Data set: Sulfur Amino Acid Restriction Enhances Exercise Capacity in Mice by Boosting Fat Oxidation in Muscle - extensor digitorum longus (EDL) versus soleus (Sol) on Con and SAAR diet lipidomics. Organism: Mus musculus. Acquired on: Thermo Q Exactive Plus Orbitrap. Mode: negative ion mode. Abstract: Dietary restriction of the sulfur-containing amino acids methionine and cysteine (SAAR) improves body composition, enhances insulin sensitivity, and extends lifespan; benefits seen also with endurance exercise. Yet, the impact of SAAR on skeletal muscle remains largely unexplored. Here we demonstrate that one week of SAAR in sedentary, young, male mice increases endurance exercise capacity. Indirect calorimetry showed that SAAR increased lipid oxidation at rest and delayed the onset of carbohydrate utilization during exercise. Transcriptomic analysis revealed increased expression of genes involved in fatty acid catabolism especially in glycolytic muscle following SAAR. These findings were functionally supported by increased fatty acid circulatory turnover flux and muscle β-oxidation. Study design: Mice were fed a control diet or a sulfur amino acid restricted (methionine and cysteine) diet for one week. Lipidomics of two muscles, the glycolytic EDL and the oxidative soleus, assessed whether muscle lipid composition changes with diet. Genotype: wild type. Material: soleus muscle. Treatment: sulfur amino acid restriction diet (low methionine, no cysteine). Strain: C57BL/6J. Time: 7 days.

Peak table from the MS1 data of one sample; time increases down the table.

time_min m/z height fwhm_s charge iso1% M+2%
15.51 820.777 2.2e5 10 - - -
15.51 848.593 2.1e5 13 - - -
15.51 625.438 2.0e5 7 - - -
15.51 986.771 1.9e5 6 - - -
15.51 654.570 1.7e5 8 - - -
15.51 848.812 1.6e5 8 - - -
15.51 563.423 1.4e5 6 - - -
15.51 876.712 1.3e5 11 - - -
15.54 932.318 8.9e5 11 1 37 -
15.54 876.574 4.3e5 14 1 58 -
15.54 599.489 3.2e5 11 - - -
15.54 799.567 2.0e5 7 - - -
15.54 521.494 2.0e5 14 - - -
15.54 896.593 1.5e5 13 - - -
15.54 816.656 1.4e5 7 - - -
15.54 637.504 1.4e5 8 - - -
15.56 517.405 8.1e5 14 1 37 -
15.56 627.304 6.1e5 8 1 49 -
15.56 567.282 4.5e5 8 1 39 -
15.56 940.566 1.5e5 8 - - -
15.58 806.628 7.8e5 11 1 69 -
15.58 699.521 4.6e5 10 - - -
15.58 719.531 3.1e5 8 - - -
15.61 773.535 3.8e5 13 - - -
15.63 722.504 7.6e5 7 - - -
15.63 725.561 5.5e5 21 - - -
15.63 748.387 4.9e5 11 1 50 -
15.63 263.950 4.6e5 11 - - -
15.63 481.427 3.5e5 11 - - -
15.63 923.656 3.0e5 19 - - -
15.63 728.643 2.8e5 42 - - -
15.63 686.569 1.7e5 38 - - -
15.63 861.538 1.6e5 10 - - -
15.63 939.679 1.6e5 13 - - -
15.63 948.678 1.6e5 6 - - -
15.63 949.764 1.6e5 36 - - -
15.63 827.725 1.5e5 6 - - -
15.65 702.580 1.2e6 17 1 51 -
15.65 869.646 9.1e5 7 1 46 -
15.65 678.497 8.0e5 8 1 45 -
15.65 672.487 7.6e5 10 1 41 -
15.65 404.105 5.4e5 7 - - -
15.65 695.484 4.4e5 7 1 60 -
15.65 309.102 4.3e5 14 - - -
15.65 979.700 3.5e5 7 1 67 69
15.65 852.574 3.5e5 10 - - -
15.65 717.573 3.5e5 14 - - -
15.65 872.546 3.4e5 17 1 50 -
15.65 997.763 3.2e5 17 1 62 -
15.65 699.477 3.0e5 4 - - -
15.65 995.787 2.4e5 14 1 77 -
15.65 201.802 2.3e5 7 - - -
15.65 490.302 2.3e5 11 - - -
15.65 257.819 2.2e5 8 - - -
15.65 696.615 2.2e5 10 - - -
15.65 698.550 1.8e5 6 - - -
15.65 981.767 1.6e5 8 - - -
15.65 659.551 1.5e5 25 - - -
15.68 377.086 1.2e6 8 - - -
15.68 691.556 1.0e6 13 1 53 27
15.68 645.469 9.4e5 7 1 47 33
15.68 411.158 8.5e5 8 - - -
15.68 900.573 7.5e5 8 1 65 -
15.68 675.561 6.4e5 10 1 36 34
15.68 764.562 6.3e5 13 1 48 -
15.68 836.639 5.9e5 6 1 67 49
15.68 834.527 5.1e5 15 1 58 -
15.68 365.268 5.1e5 7 - - -
15.68 746.517 5.0e5 10 - - -
15.68 353.201 5.0e5 8 - - -
15.68 864.578 4.5e5 25 1 46 -
15.68 804.615 4.2e5 18 1 55 -
15.68 491.484 4.0e5 11 1 33 -
15.68 749.704 3.8e5 11 1 58 -
15.68 740.561 3.6e5 10 - - -
15.68 733.565 3.5e5 13 1 52 -
15.68 671.491 3.5e5 8 - - -
15.68 379.083 3.3e5 6 - - -
15.68 463.284 3.2e5 8 - - -
15.68 877.703 3.1e5 8 - - -
15.68 899.657 3.0e5 14 - - -
15.68 413.155 2.8e5 7 - - -
15.68 231.088 2.7e5 14 - - -
15.68 732.558 2.7e5 7 - - -
15.68 279.164 2.7e5 11 - - -
15.68 315.181 2.6e5 11 - - -
15.68 982.720 2.5e5 10 1 74 -
15.68 808.281 2.5e5 6 - - -
15.68 200.950 2.4e5 6 - - -
15.68 701.518 2.2e5 7 - - -
15.68 956.707 2.1e5 11 - - -
15.68 271.155 2.1e5 8 - - -
15.68 345.156 2.0e5 14 - - -
15.68 794.689 1.9e5 10 - - -
15.68 671.587 1.9e5 14 - - -
15.68 206.906 1.8e5 10 - - -
15.68 417.213 1.8e5 10 - - -
15.68 301.130 1.8e5 13 - - -
15.68 337.206 1.8e5 6 - - -
15.68 551.505 1.7e5 13 - - -
